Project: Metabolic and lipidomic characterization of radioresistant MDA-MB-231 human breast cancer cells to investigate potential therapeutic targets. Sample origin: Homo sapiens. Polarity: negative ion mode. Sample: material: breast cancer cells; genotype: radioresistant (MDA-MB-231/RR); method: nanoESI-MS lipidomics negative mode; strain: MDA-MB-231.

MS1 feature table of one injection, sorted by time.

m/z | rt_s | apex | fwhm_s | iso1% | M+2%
638.3 | 104 | 2.8e3 | 10 | - | -
641.3 | 104 | 2.7e3 | 3 | - | -
886.6 | 104 | 6.8e3 | 8 | - | -
718.6 | 104 | 6.4e3 | 4 | 64 | -
790.4 | 104 | 6.3e3 | 9 | - | -
762.3 | 104 | 4.3e3 | 5 | - | -
721.6 | 104 | 3.9e3 | 4 | - | -
619.2 | 104 | 3.0e3 | 5 | - | -
846.4 | 104 | 2.8e3 | 4 | - | -
630.2 | 104 | 4.7e3 | 9 | 60 | -
790.7 | 104 | 4.6e3 | 2 | - | -
810.2 | 104 | 4.1e3 | 9 | 65 | -
591.6 | 104 | 2.9e3 | 1 | - | -
625.5 | 104 | 2.8e3 | 10 | - | -
805.6 | 104 | 4.4e3 | 5 | - | -
590.4 | 104 | 3.8e3 | 3 | - | -
774.5 | 104 | 3.8e3 | 7 | - | -
1087.2 | 104 | 3.2e3 | 2 | - | -
509.0 | 104 | 5.3e3 | 9 | - | -
551.1 | 104 | 3.8e3 | 4 | - | -
774.5 | 104 | 3.5e3 | 5 | - | -
623.5 | 104 | 2.9e3 | 15 | - | -
549.1 | 104 | 2.9e3 | 12 | - | -
568.5 | 104 | 4.2e3 | 1 | - | -
578.7 | 104 | 4.0e3 | 6 | - | -
1038.9 | 104 | 3.1e3 | 4 | - | -
608.8 | 104 | 6.3e3 | 2 | - | -
1040.7 | 104 | 3.6e3 | 11 | - | -
765.3 | 104 | 3.0e3 | 4 | - | -
722.4 | 104 | 3.0e3 | 6 | - | -
615.8 | 105 | 6.2e3 | 6 | - | -
610.7 | 105 | 6.1e3 | 5 | - | -
613.9 | 105 | 5.1e3 | 10 | - | -
550.1 | 105 | 4.9e3 | 4 | - | -
776.6 | 105 | 4.0e3 | 14 | - | -
557.1 | 105 | 5.1e3 | 8 | - | -
785.0 | 105 | 4.9e3 | 2 | - | -
766.6 | 105 | 4.6e3 | 8 | - | -
1066.2 | 105 | 4.3e3 | 4 | - | -
791.5 | 105 | 3.0e3 | 3 | - | -
